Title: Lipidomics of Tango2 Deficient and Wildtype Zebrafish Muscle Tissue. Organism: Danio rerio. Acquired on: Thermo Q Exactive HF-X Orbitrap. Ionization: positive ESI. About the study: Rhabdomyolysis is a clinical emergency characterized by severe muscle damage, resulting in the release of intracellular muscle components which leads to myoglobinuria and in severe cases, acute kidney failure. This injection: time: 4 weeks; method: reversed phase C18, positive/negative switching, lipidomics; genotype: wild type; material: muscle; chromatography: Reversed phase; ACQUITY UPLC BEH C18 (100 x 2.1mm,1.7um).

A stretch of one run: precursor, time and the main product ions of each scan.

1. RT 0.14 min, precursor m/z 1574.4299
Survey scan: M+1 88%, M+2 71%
strong (>30%): 167.056 221.085 225.043 239.095 299.062 355.070 359.029
medium (5-30%): 149.045 240.096 281.051 285.011 300.062 301.687 344.975 356.072 360.030 429.088 712.290

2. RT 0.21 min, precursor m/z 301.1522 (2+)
strong (>30%): 85.077 301.152
medium (5-30%): 56.050 70.066 84.081 97.011 104.071 179.053 190.087 201.100 217.451 229.103 240.232 241.133 261.138 277.155 281.146
weak (<5%): 217.476

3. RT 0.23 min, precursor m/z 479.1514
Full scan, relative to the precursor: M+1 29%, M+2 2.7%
strong (>30%): 97.011
medium (5-30%): 479.152
weak (<5%): 215.586 215.613

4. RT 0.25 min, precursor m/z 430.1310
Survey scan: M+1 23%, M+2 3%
strong (>30%): 97.011
medium (5-30%): 430.131

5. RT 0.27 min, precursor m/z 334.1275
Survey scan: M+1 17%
strong (>30%): 294.115 314.121 334.128
weak (<5%): 274.109

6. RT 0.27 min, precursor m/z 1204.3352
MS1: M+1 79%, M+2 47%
strong (>30%): 167.056 225.043 239.095 285.010 299.062 355.070 359.029
medium (5-30%): 91.058 149.045 221.084 240.096 300.062 301.059 344.976 356.073 360.030 361.025 429.089

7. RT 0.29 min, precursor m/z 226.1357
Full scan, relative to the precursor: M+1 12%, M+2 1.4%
strong (>30%): 226.136
weak (<5%): 151.089 184.089 208.125

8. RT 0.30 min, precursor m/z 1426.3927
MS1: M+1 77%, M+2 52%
strong (>30%): 149.045 167.056 225.043 239.095 299.062 355.070 359.028
medium (5-30%): 221.086 226.044 240.097 281.053 285.009 300.062 356.071 360.029 415.040 429.090 709.615

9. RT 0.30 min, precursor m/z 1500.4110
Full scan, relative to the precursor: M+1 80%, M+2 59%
strong (>30%): 149.046 167.056 217.902 225.043 239.095 285.011 299.062 355.071 359.029
medium (5-30%): 221.084 226.043 240.097 300.062 301.059 344.977 356.071 360.029 415.035

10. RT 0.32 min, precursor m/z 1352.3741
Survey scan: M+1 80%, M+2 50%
strong (>30%): 167.056 225.043 239.095 285.009 299.062 300.064 355.071 359.030
medium (5-30%): 149.045 218.254 221.084 240.095 344.975 356.070 360.028 361.028 415.043 429.090

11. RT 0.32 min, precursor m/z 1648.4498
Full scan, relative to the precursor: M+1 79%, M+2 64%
strong (>30%): 167.056 221.086 225.044 239.095 285.010 299.062 355.071 359.028
medium (5-30%): 149.045 226.043 240.096 281.052 300.063 344.976 356.072 360.028 429.089 712.359

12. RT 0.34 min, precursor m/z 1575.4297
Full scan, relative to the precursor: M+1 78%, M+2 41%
strong (>30%): 149.045 167.056 216.778 221.085 225.043 239.095 299.062 355.071 359.029
medium (5-30%): 216.805 240.096 285.011 300.063 301.061 356.072 357.069 360.028 429.090

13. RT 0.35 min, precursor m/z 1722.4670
strong (>30%): 167.056 221.085 225.043 239.095 285.011 299.062 355.070 359.029
medium (5-30%): 149.045 226.044 227.023 240.097 281.053 300.063 344.979 356.071 360.030 712.469

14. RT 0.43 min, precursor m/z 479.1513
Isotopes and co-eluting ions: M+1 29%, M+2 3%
strong (>30%): 97.011
medium (5-30%): 479.152
weak (<5%): 216.646

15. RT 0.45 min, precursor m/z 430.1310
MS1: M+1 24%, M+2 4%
strong (>30%): 97.011
medium (5-30%): 430.131
weak (<5%): 216.571

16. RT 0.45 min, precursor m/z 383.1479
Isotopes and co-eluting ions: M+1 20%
strong (>30%): 383.148
medium (5-30%): 343.136 363.142
weak (<5%): 60.919 81.071 210.091 327.078 360.029

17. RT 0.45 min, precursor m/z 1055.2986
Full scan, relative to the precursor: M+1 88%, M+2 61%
strong (>30%): 73.047 91.058 149.045 167.056 225.043 239.095 285.010 299.062 300.063 355.070 359.029
medium (5-30%): 221.085 240.096 281.050 344.975 356.071 360.029 415.039

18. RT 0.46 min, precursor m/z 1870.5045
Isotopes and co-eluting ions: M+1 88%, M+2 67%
strong (>30%): 149.045 167.056 221.085 225.043 239.095 299.062 355.070 359.028
medium (5-30%): 226.044 227.022 240.096 285.009 300.062 344.976 356.070 360.030 415.037 713.091

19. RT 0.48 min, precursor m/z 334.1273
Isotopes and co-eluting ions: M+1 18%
strong (>30%): 294.115 314.121 334.128
weak (<5%): 274.109

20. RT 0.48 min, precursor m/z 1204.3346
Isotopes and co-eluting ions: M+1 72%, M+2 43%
strong (>30%): 91.058 149.045 167.056 225.043 239.095 285.010 299.062 300.063 355.070 359.029
medium (5-30%): 221.085 240.096 301.060 344.978 356.072 357.070 360.029 361.026

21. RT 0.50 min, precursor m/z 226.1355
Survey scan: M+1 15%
strong (>30%): 226.136
weak (<5%): 151.089 208.125

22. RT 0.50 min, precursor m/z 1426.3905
strong (>30%): 149.045 167.056 217.891 225.043 239.095 285.010 299.062 355.071 359.029
medium (5-30%): 221.084 240.097 300.063 301.059 356.071 357.067 360.030 361.027 415.036

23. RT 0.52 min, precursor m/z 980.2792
strong (>30%): 73.048 91.058 167.056 225.044 239.095 299.062 355.071 359.029
medium (5-30%): 149.045 218.233 221.085 281.052 285.010 341.019 344.977 415.037 418.994 429.087

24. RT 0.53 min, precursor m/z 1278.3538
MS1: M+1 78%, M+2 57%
strong (>30%): 149.045 167.056 225.043 239.095 285.011 299.062 355.070 359.030
medium (5-30%): 91.058 221.085 240.096 300.063 301.059 344.977 356.072 357.071 360.030 361.028

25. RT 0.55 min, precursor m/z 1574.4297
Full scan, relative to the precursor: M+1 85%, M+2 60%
strong (>30%): 167.056 225.043 239.095 299.062 355.071 359.029
medium (5-30%): 149.045 221.085 240.096 281.052 285.010 295.103 300.063 356.068 360.030 415.038 429.090 712.363

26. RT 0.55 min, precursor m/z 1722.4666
strong (>30%): 167.056 216.793 221.085 225.043 239.096 285.010 299.062 355.071 359.029
medium (5-30%): 149.045 240.096 281.051 300.063 344.976 356.070 360.031 415.036 429.088

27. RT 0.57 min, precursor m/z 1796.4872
strong (>30%): 149.045 167.055 225.043 239.095 285.010 299.062 355.071 359.028
medium (5-30%): 217.414 221.086 226.043 240.097 281.052 300.063 344.977 360.030 418.996 429.088

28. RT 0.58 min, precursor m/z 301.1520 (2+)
strong (>30%): 84.081 85.077 301.153
medium (5-30%): 56.050 58.066 70.066 97.011 104.071 179.053 190.087 201.100 217.442 217.468 240.233 241.134 261.140 277.155 281.147

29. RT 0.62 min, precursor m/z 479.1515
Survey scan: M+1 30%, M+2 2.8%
strong (>30%): 97.011
medium (5-30%): 479.152
weak (<5%): 216.636

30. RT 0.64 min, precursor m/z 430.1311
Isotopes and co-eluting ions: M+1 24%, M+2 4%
strong (>30%): 97.011
medium (5-30%): 430.132
weak (<5%): 215.938

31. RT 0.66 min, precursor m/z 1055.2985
strong (>30%): 73.047 91.058 149.045 167.056 225.043 239.095 285.010 299.062 300.063 355.070 356.071 359.029
medium (5-30%): 221.085 240.096 281.052 344.977 360.030 415.038

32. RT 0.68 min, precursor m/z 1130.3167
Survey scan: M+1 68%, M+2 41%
strong (>30%): 91.058 149.045 167.056 221.085 225.043 239.095 285.010 299.062 300.062 355.070 359.029
medium (5-30%): 216.887 240.096 301.060 356.071 357.069 360.029 361.025

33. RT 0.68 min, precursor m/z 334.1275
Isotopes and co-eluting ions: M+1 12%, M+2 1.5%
strong (>30%): 294.115 314.121 334.128
weak (<5%): 274.109

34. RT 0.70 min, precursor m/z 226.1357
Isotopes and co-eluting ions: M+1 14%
strong (>30%): 226.136
weak (<5%): 151.088 184.089 208.124 217.893

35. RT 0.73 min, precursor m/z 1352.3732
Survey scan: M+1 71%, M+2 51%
strong (>30%): 167.056 221.085 225.043 239.095 240.096 285.008 299.062 355.070 359.030
medium (5-30%): 149.045 281.052 300.063 301.060 356.071 357.071 360.030 361.028 429.089

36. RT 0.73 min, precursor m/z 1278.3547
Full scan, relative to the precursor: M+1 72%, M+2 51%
strong (>30%): 149.045 167.055 221.085 225.044 239.095 285.010 299.062 355.070 359.029
medium (5-30%): 91.058 281.052 300.061 301.060 356.071 357.069 360.030 361.028 712.248

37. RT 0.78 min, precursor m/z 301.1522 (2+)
strong (>30%): 84.081 85.077 301.152
medium (5-30%): 56.050 70.066 97.011 104.071 179.052 190.086 201.101 217.345 229.102 240.232 241.134 261.139 277.155 281.147
weak (<5%): 217.320

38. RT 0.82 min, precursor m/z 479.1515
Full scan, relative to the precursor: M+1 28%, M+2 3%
strong (>30%): 97.011
medium (5-30%): 479.151
weak (<5%): 215.579 215.605

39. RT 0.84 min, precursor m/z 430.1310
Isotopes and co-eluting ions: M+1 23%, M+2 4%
strong (>30%): 97.011
medium (5-30%): 430.131

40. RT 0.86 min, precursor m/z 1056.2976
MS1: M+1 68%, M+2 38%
strong (>30%): 73.048 91.058 167.056 221.085 225.043 239.095 285.010 299.062 300.063 355.071 356.070 357.069 359.029
medium (5-30%): 149.045 240.097 301.059 360.030 361.027

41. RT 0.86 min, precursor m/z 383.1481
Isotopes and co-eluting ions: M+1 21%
strong (>30%): 383.148
medium (5-30%): 343.136 363.142
weak (<5%): 81.070 210.090

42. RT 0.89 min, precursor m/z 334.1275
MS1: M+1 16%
strong (>30%): 294.115 314.121 334.128
weak (<5%): 274.109

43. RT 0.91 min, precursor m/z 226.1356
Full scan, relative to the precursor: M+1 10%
strong (>30%): 226.136
weak (<5%): 151.088 208.124

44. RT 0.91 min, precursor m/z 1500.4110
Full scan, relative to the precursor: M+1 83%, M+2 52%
strong (>30%): 167.056 225.043 239.096 299.062 355.071 359.029
medium (5-30%): 149.045 217.880 221.085 226.044 240.097 281.053 285.010 300.062 301.061 356.072 360.030 429.091

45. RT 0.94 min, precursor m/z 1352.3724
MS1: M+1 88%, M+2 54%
strong (>30%): 149.045 167.056 218.241 221.085 225.043 239.096 285.010 299.062 300.062 355.070 359.028
medium (5-30%): 240.096 301.061 344.977 356.071 357.068 360.030 415.038

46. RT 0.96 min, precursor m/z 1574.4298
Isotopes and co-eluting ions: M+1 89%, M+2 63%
strong (>30%): 167.056 216.775 221.084 225.043 239.095 285.008 299.062 355.070 359.028
medium (5-30%): 149.045 226.044 240.096 300.064 301.060 356.070 360.030 415.038 429.088

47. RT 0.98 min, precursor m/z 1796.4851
strong (>30%): 149.045 167.056 225.043 239.095 299.062 355.070 359.029
medium (5-30%): 217.427 221.085 226.043 240.095 285.010 300.063 344.976 356.070 360.028 415.037 429.089

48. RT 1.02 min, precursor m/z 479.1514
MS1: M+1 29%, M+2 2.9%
strong (>30%): 97.011
medium (5-30%): 479.152
weak (<5%): 215.579

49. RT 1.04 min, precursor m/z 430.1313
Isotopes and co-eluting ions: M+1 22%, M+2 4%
strong (>30%): 97.011
medium (5-30%): 430.132
weak (<5%): 215.935

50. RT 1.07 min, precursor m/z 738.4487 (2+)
strong (>30%): 133.086
medium (5-30%): 111.045 113.060 131.071 137.060 155.070 177.112 239.149 283.176 327.203 371.227
weak (<5%): 175.097 195.123 199.097 221.139 287.149 375.202 415.254

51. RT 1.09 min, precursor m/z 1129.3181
strong (>30%): 91.058 167.056 225.043 239.095 285.010 299.062 300.063 355.071 356.072 359.029 360.030
medium (5-30%): 149.045 221.085 240.096 344.977 415.038 418.995 429.089

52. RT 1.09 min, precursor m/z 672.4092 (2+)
strong (>30%): 133.086
medium (5-30%): 95.050 99.044 111.044 113.060 131.070 137.060 155.070 175.096 177.112 239.149 283.175 327.201 331.175
weak (<5%): 151.097 199.096 243.123 287.149

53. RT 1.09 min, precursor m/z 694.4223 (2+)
strong (>30%): 133.086
medium (5-30%): 111.045 113.060 131.071 137.060 155.071 177.113 239.150 283.176 327.202 371.227
weak (<5%): 99.044 175.097 195.122 221.138 331.178 375.204 415.257

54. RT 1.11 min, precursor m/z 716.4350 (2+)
strong (>30%): 133.086
medium (5-30%): 111.044 113.060 131.070 155.070 175.097 177.113 221.139 239.150 283.176 375.204
weak (<5%): 99.045 137.060 199.096 287.150 301.631 331.175 701.985

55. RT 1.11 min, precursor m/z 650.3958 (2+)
strong (>30%): 133.086
medium (5-30%): 95.049 99.045 111.044 113.060 131.070 137.060 155.071 175.096 177.112 199.097 218.526 218.546 239.150 283.176 287.149 327.202 375.202

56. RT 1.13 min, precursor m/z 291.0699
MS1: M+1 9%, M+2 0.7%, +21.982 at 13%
strong (>30%): 159.028
medium (5-30%): 291.070

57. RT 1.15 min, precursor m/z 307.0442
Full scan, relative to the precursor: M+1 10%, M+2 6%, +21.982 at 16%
strong (>30%): 175.002 215.094 307.044
medium (5-30%): 60.887 159.028 160.035 174.039 175.041 215.071 215.118
weak (<5%): 73.928 188.839 215.197 217.223 217.268

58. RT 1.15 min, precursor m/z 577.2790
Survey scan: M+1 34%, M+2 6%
strong (>30%): 577.279
medium (5-30%): 142.939
weak (<5%): 215.125 215.152 283.071

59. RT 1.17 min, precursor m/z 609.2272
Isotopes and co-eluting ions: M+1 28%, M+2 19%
strong (>30%): 609.227
weak (<5%): 89.060 174.887 299.045

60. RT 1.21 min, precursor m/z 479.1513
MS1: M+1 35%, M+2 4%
strong (>30%): 97.011
medium (5-30%): 479.151
weak (<5%): 399.325

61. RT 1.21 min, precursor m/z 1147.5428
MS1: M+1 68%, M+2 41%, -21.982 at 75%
strong (>30%): 593.253 1147.543
medium (5-30%): 577.279
weak (<5%): 594.254 609.228

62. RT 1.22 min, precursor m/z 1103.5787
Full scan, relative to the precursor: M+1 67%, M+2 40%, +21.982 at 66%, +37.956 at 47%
strong (>30%): 491.314
medium (5-30%): 473.303
weak (<5%): 301.681 455.294 571.269 593.251 609.227

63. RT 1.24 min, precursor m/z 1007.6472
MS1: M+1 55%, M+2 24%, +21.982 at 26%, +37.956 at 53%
strong (>30%): 475.340
medium (5-30%): 457.329

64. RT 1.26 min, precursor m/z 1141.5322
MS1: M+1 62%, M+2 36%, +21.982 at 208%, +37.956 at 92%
strong (>30%): 609.227
medium (5-30%): 591.217
weak (<5%): 174.886 593.253 610.230 1141.546

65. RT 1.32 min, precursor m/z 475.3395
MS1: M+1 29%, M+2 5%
strong (>30%): 475.340
weak (<5%): 216.179

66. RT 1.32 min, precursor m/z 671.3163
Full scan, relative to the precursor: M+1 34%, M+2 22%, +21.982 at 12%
strong (>30%): 671.317
medium (5-30%): 476.342 558.234
weak (<5%): 60.915 86.097 91.933 132.077 270.145 325.060 373.728 443.210 445.150 475.340 495.175 512.227 581.938 611.230

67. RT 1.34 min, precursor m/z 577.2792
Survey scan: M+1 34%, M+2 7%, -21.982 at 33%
strong (>30%): 577.279
medium (5-30%): 142.939
weak (<5%): 158.913 217.242 217.265 457.331

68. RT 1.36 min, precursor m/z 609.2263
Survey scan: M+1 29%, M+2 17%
strong (>30%): 609.227
weak (<5%): 174.887 216.150

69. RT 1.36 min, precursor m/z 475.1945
strong (>30%): 215.733

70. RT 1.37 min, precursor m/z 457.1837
strong (>30%): 70.066 123.042 139.016 213.052 271.094 327.121 457.179
medium (5-30%): 86.097 129.103 197.058 209.057 225.053 229.156 269.080 309.111 325.103 341.138 383.145

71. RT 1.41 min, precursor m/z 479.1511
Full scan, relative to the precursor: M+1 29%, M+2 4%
strong (>30%): 97.011
medium (5-30%): 479.151
weak (<5%): 215.121

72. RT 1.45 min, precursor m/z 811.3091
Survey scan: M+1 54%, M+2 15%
strong (>30%): 425.138
medium (5-30%): 60.920 60.923 86.097 171.791 409.161 704.325

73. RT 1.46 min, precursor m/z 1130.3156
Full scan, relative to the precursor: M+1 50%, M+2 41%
strong (>30%): 91.058 149.045 167.056 225.043 239.095 285.010 299.062 300.062 355.070 359.029 360.030
medium (5-30%): 221.085 240.096 301.060 356.071 357.070 361.029 429.090

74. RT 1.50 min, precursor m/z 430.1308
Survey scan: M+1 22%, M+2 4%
strong (>30%): 97.011
medium (5-30%): 430.132
